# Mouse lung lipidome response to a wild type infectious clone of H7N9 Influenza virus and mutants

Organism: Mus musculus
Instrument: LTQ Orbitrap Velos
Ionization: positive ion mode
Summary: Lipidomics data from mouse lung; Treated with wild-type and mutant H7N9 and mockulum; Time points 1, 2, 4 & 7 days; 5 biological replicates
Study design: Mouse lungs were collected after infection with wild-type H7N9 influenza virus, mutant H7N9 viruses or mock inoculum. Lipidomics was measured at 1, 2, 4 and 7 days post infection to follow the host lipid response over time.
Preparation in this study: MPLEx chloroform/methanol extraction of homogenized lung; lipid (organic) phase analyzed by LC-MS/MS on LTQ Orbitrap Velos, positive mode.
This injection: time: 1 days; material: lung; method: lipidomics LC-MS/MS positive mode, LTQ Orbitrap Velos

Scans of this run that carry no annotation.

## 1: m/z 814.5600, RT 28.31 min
main peaks [> 15 %]: [629.581,796.562]
other peaks [≤ 15 %]: [714.506,628.922,674.502,184.007,673.524,630.471,627.613,642.593]

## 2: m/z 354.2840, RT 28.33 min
main peaks [> 15 %]: [103.035,175.030,337.253]
other peaks [≤ 15 %]: [336.377,309.244,266.987]

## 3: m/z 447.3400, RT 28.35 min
main peaks [> 15 %]: [289.058,431.048,141.040,307.149,429.367]
other peaks [≤ 15 %]: [430.256,384.314,342.825,402.351,387.247,389.287,148.950,335.270,411.240,167.073,401.446,432.132,373.245,308.080,223.157,390.983,315.305]

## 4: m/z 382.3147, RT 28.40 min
main peaks [> 15 %]: [103.075,323.224]
other peaks [≤ 15 %]: [382.314,341.236,119.069,204.775,182.195,311.297,100.121,181.977,182.871,98.018,98.856,123.831,180.183]

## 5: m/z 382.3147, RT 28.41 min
main peaks [> 15 %]: [103.050,175.097,337.178,364.312]
other peaks [≤ 15 %]: [365.258,323.236,341.376,347.225,319.308,268.306,346.224,321.320,320.301]

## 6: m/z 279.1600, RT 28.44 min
main peaks [> 15 %]: [204.988,261.216,148.947,167.073]
other peaks [≤ 15 %]: [243.132,221.171,237.299,209.161,223.109,203.128,163.071,219.112,262.192,251.196,215.163,137.152,177.183]

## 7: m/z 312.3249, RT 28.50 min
main peaks [> 15 %]: [294.278,312.323,295.234,267.178]
other peaks [≤ 15 %]: [270.117,253.262,256.274,284.272,183.100,276.262,271.194,277.176,227.111,266.215,268.285,238.106,181.102,225.237,255.207,237.159,152.084,194.060]

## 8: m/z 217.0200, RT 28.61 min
main peaks [> 15 %]: [157.099,175.952,199.037,155.163,173.045,158.102,161.174,185.061,133.143]
other peaks [≤ 15 %]: [128.991,175.060,143.015,147.050,172.177,176.866,135.147,200.046,95.088,163.198,159.087,154.080,127.030]

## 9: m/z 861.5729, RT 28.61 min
main peaks [> 15 %]: [219.173,163.111,107.049,184.072]
other peaks [≤ 15 %]: [207.997,380.179,498.226,120.966,334.175,486.219,774.478,185.077,612.098,250.139,109.030,688.559,219.799,262.112,331.865,95.884,579.696,137.819]

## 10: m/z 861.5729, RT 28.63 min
main peaks [> 15 %]: [592.222]
other peaks [≤ 15 %]: [648.297,676.624,498.166,843.589,774.534,213.053,219.089,760.405,770.586,802.530,486.315,598.389,643.399,647.677,787.576,844.624]

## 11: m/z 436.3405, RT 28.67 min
main peaks [> 15 %]: [149.022,100.112,98.984]
other peaks [≤ 15 %]: [167.032,366.005,101.113,92.875,205.049,319.990,101.059,105.015,175.123]

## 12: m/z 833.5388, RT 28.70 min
main peaks [> 15 %]: [163.111,219.173,107.049,486.222,498.221,592.262,184.072,213.090]
other peaks [≤ 15 %]: [380.181,546.258,746.479,355.069,745.471,356.069,440.215,149.044,299.061,147.080,334.173]

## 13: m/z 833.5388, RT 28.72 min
main peaks [> 15 %]: [592.181,648.256,704.308,747.497]
other peaks [≤ 15 %]: [649.279,355.016,356.012,746.512,760.366,815.638,770.585,646.962,219.121,816.560,787.652,486.285,745.508,661.497,774.529,773.505]

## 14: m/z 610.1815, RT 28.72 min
main peaks [> 15 %]: [355.068,285.009,221.083,299.061,149.044,281.050,239.094]
other peaks [≤ 15 %]: [400.983,415.035,418.994,344.975,266.997,167.055,225.042,339.037]

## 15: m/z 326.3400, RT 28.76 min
main peaks [> 15 %]: [250.997,308.225,309.116,281.161]
other peaks [≤ 15 %]: [174.996,266.171,263.161,294.272,267.255,284.195,163.102,290.212,284.986,183.052,282.135,123.097,250.205,179.121,241.008,192.156,270.204,239.219]

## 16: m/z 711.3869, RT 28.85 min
main peaks [> 15 %]: [653.344,613.486,693.451]
other peaks [≤ 15 %]: [679.600,666.285,651.621,675.381,648.390,694.596,526.507,364.144,655.078,570.435,568.897,692.824,667.488,470.406,650.465,447.161,503.425,462.515,623.422]

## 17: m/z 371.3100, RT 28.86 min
main peaks [> 15 %]: [259.163,355.066,241.107,328.996,128.976,147.010]
other peaks [≤ 15 %]: [353.090,194.985,111.029,311.132,295.024,329.969,354.196]

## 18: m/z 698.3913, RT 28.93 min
main peaks [> 15 %]: [680.489,557.548,600.538,681.398,653.429,635.522,640.105,611.303,574.576,221.013,613.930,617.598,364.202,369.128,408.232,513.565]
other peaks [≤ 15 %]: [654.415,295.064,614.819,578.565,568.179,424.427]

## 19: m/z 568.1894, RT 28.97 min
main peaks [> 15 %]: [519.109,371.078]
other peaks [≤ 15 %]: [523.437,505.408,550.604,551.539,503.070,519.983,522.791,549.711,355.148]

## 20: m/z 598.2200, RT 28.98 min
main peaks [> 15 %]: [521.124,373.043]
other peaks [≤ 15 %]: [372.050,371.060,519.997,505.055,356.993,521.991]

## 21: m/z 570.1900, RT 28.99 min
main peaks [> 15 %]: [521.096,373.166]
other peaks [≤ 15 %]: [552.397,553.512,372.088,371.262,507.494,525.427,505.183,385.254,489.464,519.729,465.272,551.447,407.452,483.349,427.250,311.245,485.077,484.363]

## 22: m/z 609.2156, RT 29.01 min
main peaks [> 15 %]: [591.505,551.483,545.577,590.643,563.577,573.576,509.535,546.480,549.468,535.371,564.577,600.557,592.537]
other peaks [≤ 15 %]: [497.078,463.247,511.739,533.731,237.261,327.344,510.416,184.062,315.236]

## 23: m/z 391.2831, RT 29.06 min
main peaks [> 15 %]: [148.951,279.126,113.077,260.986,167.004]
other peaks [≤ 15 %]: [71.090,373.309,233.102,289.262,275.225,247.148,335.071]

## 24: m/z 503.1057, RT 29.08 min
main peaks [> 15 %]: [149.044,299.061,281.050,344.975,415.035,167.055,359.027,221.083]
other peaks [≤ 15 %]: [341.016,326.964,239.094,147.065,399.004]

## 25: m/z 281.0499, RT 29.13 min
main peaks [> 15 %]: [281.050]
other peaks [≤ 15 %]: [265.019,221.139,266.998,179.092,137.082,161.082,251.003]

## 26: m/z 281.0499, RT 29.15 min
main peaks [> 15 %]: [263.122,221.140]
other peaks [≤ 15 %]: [245.304,235.264,193.076,165.196,253.234,151.158,264.219,169.059,246.193,197.092,207.178,239.074,238.033,224.136,155.078,123.083,205.076,223.126,217.168,109.130]

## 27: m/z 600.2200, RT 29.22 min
main peaks [> 15 %]: [523.041,373.104]
other peaks [≤ 15 %]: [375.060,374.074,582.400,507.219,583.392,523.886,537.417,521.626,555.301,581.469,372.083,371.186,540.107]

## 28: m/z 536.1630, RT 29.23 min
main peaks [> 15 %]: [299.061,281.050,149.044,415.035,344.975,359.027]
other peaks [≤ 15 %]: [221.083,167.055,341.016,223.062,239.094,326.964,225.041,147.065,503.104,355.067,104.106]

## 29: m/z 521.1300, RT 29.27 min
main peaks [> 15 %]: [505.059,282.983,502.422,280.993,503.405]
other peaks [≤ 15 %]: [282.026,475.174,476.347,417.052,506.027]

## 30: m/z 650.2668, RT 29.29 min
main peaks [> 15 %]: [632.510,605.525,465.276,633.413,615.461,519.244,184.052,631.829,520.363,518.540,592.448,573.562,576.499,552.500,587.389]
other peaks [≤ 15 %]: [317.337,477.354,594.538,529.430,555.333,355.374,593.447]

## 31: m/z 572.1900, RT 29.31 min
main peaks [> 15 %]: [523.134,554.533,555.442,375.139,373.188,509.402]
other peaks [≤ 15 %]: [491.375,553.755,313.195,527.476,241.178,467.327,563.483,387.281,537.372,521.214,372.165,499.535,165.056,472.327,311.316,536.569]

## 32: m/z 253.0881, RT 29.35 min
main peaks [> 15 %]: [235.115,210.939,194.993,192.965]
other peaks [≤ 15 %]: [217.169,207.225,175.150,197.091,169.016,177.021,225.195,236.106,111.066,178.795,125.144,181.106,139.123,165.157,81.106,123.054,141.140,197.815]

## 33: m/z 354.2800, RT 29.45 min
main peaks [> 15 %]: [103.057,175.058,337.225]
other peaks [≤ 15 %]: [266.986,336.415,309.094]

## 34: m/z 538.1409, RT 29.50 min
main peaks [> 15 %]: [301.058,149.044,283.047,299.060,417.034,281.050,300.061,346.973,282.051,151.041,167.055,361.024,184.072]
other peaks [≤ 15 %]: [344.975,104.107,223.064,221.082,416.036,345.975,343.014,419.854,150.043]

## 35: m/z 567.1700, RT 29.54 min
main peaks [> 15 %]: [549.494,548.547,521.576,522.231,507.351]
other peaks [≤ 15 %]: [437.304,479.260,535.452,184.201,523.064,339.282,469.415,280.925,411.242,509.357,531.479,307.293,427.227,543.460,232.936,550.565,299.183]

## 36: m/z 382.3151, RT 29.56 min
main peaks [> 15 %]: [103.023,175.126,364.354,337.323,365.282]
other peaks [≤ 15 %]: [346.246,319.269,119.055,339.122,222.122,322.210,325.305,323.244,324.241,95.057,266.242,267.280,254.276,262.131,293.193,350.276,281.219]

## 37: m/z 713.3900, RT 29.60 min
main peaks [> 15 %]: [615.650,655.423,695.576,668.531,496.548,409.215,639.571,572.587,669.702,541.639,637.643,601.599,527.292,529.686,424.270,571.552,653.647]
other peaks [≤ 15 %]: [495.473,581.665,403.254,549.571,525.384]

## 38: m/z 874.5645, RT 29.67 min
main peaks [> 15 %]: [689.618,856.563,702.529,756.507,842.587,787.599,838.645,824.657]
other peaks [≤ 15 %]: [815.673,839.682,789.520,575.622,806.637,590.701,773.381,738.185,816.817,755.607,786.717,798.981,671.543,184.030]

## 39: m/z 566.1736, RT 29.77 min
main peaks [> 15 %]: [184.073,104.107]
other peaks [≤ 15 %]: [255.038,310.007,483.114,125.869,95.084,454.365,135.173]

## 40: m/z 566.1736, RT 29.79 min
main peaks [> 15 %]: [548.429,521.093,372.098,547.744,522.167,281.045]
other peaks [≤ 15 %]: [503.285,184.111,506.111,223.054,481.174,371.039,298.971,508.383,468.451,477.378,530.348,531.180,390.335,425.771,549.512,485.433]

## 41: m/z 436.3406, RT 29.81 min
main peaks [> 15 %]: [100.112,149.023,98.984]
other peaks [≤ 15 %]: [365.997,167.032,251.049,128.951,419.042,168.011,182.855,128.843,146.129]

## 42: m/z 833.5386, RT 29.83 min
main peaks [> 15 %]: [184.072,219.174,746.474,355.071,356.070,299.060,149.045]
other peaks [≤ 15 %]: [185.075,281.050,221.084,285.007,207.998,300.060,685.153,745.469,415.045,125.002,351.960,646.124,468.761,404.013,705.372]

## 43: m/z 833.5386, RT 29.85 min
main peaks [> 15 %]: [747.496,648.510,355.026,649.573,356.032,746.566,815.584,774.633]
other peaks [≤ 15 %]: [816.533,760.527,770.594,745.630,627.595,683.442,647.408,704.516,736.769,783.589,356.992,814.804,503.184,504.181]

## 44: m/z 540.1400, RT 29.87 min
main peaks [> 15 %]: [523.244,477.313,522.106,495.411,507.122]
other peaks [≤ 15 %]: [479.290,459.406,494.597,421.452,480.294,417.385,283.046,505.413,284.031,482.463,504.345,340.221,441.394,311.298,465.277,431.348,285.048]

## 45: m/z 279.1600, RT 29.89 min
main peaks [> 15 %]: [204.998,261.142,148.957]
other peaks [≤ 15 %]: [166.985,243.217,219.190,221.169,251.059,233.240,137.092,237.096,223.236,262.148,163.133,195.159,165.077,193.232,135.179]

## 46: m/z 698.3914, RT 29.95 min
main peaks [> 15 %]: [680.512,653.507,557.614,600.583,681.454,221.034,369.185,295.182,662.537,638.989,635.243,640.398,574.641,563.521,617.746]
other peaks [≤ 15 %]: [613.476,654.516,513.335,395.482,503.656,396.379,641.283]

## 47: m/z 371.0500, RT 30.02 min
main peaks [> 15 %]: [355.039,328.962,259.136]
other peaks [≤ 15 %]: [353.070,241.097,128.993,194.967,147.054,294.945,311.036,111.031,354.187,326.153,325.276,282.990,329.808,268.981,356.255]

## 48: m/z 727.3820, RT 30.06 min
main peaks [> 15 %]: [669.350,654.360,629.567]
other peaks [≤ 15 %]: [607.730,653.452,709.249,667.642,655.183,670.429,453.346]

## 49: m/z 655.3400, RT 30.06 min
main peaks [> 15 %]: [655.340,449.174,117.010,448.172,354.190,392.109,393.111,245.093,355.192,353.187,447.169,384.200,385.202,246.096,391.105,189.030,324.179,418.160,241.062,147.020,419.163,383.197]

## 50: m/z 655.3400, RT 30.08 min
main peaks [> 15 %]: [448.145,449.156,447.168,392.067,393.099]
other peaks [≤ 15 %]: [391.073,599.444,355.226,625.310,353.216,354.202,385.242,403.201,418.212,384.221,402.149,370.233,637.612,419.254,371.136,638.398,324.158]

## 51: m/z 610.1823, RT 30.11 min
main peaks [> 15 %]: [355.069,285.008,221.083,299.061,149.044,281.050,239.094]
other peaks [≤ 15 %]: [400.983,415.035,344.975,418.994,167.055,266.998,225.042,184.072]

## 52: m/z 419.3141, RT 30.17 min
main peaks [> 15 %]: [275.064,127.026,293.127,401.333]
other peaks [≤ 15 %]: [85.091,289.122,149.002,359.302,356.308,402.280,363.089,361.403,384.379,374.195,265.312,166.969,383.077,177.141,331.250,313.355,345.184,113.028]

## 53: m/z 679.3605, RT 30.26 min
main peaks [> 15 %]: [661.549,606.485,621.457,662.568,494.568,660.732,619.443,634.463,616.543,493.688]
other peaks [≤ 15 %]: [491.472,633.323,521.391,435.321,643.534,576.066,587.497,399.428,581.653,533.398,571.992,622.347]

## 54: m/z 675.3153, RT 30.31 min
main peaks [> 15 %]: [657.558,658.572,577.515,656.651,639.409,183.968,619.195,615.533,617.480,561.527]
other peaks [≤ 15 %]: [599.250,571.323,613.552,353.092,346.098,543.351,441.216,487.328,640.564,616.366,534.664,541.400]

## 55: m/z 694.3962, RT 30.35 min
main peaks [> 15 %]: [621.328,551.664,509.440,676.647,649.564,622.396]
other peaks [≤ 15 %]: [631.645,675.761,634.472,550.913,677.674,336.285,559.701,613.625,650.481,242.162,184.114,618.301,638.388,506.524,658.699,507.492]

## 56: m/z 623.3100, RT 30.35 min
main peaks [> 15 %]: [623.315,434.156,433.152]
other peaks [≤ 15 %]: [435.159,147.116,244.997,378.094,377.090,148.120,295.109,321.027,296.112,566.247,189.163,322.031,190.167,223.051,239.046,510.187,246.000,379.096,352.175]

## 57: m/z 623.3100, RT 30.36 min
main peaks [> 15 %]: [434.169,433.184,435.150,566.292,510.221]
other peaks [≤ 15 %]: [377.084,378.096,567.288,454.127,352.164,351.197,511.242,509.254,296.095,295.088,320.997,239.006,280.093,279.101,223.025,244.919,322.088]

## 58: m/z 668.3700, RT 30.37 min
main peaks [> 15 %]: [623.314,511.190]
other peaks [≤ 15 %]: [622.311,510.187,567.250,454.124,455.130,566.252,280.117,337.182,435.161,434.152,336.181,279.114,272.208,335.175,223.051,271.206,281.121]

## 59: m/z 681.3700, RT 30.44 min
main peaks [> 15 %]: [622.340,621.374,663.583,500.607,662.741]
other peaks [≤ 15 %]: [262.181,623.337,639.325,599.556,518.479,593.484,664.478,646.450,636.676,565.473,576.405,511.385,625.263,624.443,489.355,561.569,537.526]

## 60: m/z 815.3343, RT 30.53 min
main peaks [> 15 %]: [195.035,184.072,116.968]
other peaks [≤ 15 %]: [185.076,630.554]

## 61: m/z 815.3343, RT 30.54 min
main peaks [> 15 %]: [194.993,630.598,629.617]
other peaks [≤ 15 %]: [184.011,674.491,797.648,796.643,634.494,675.509,771.487,635.568,673.490,631.274]

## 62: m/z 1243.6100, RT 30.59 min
main peaks [> 15 %]: [622.374,623.441,621.466]
other peaks [≤ 15 %]: [1049.891,1023.657,973.508,891.566,434.258,1089.652,510.278,651.696,1098.846,272.169,842.005,509.284,1041.562,454.183,777.519]

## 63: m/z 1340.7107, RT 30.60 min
main peaks [> 15 %]: [720.421,719.446,1318.499]
other peaks [≤ 15 %]: [603.343,950.562,922.345,1254.038,980.899,689.449,721.284,1028.013,1096.718,1256.301,1308.591,1284.823,546.524,1282.824]
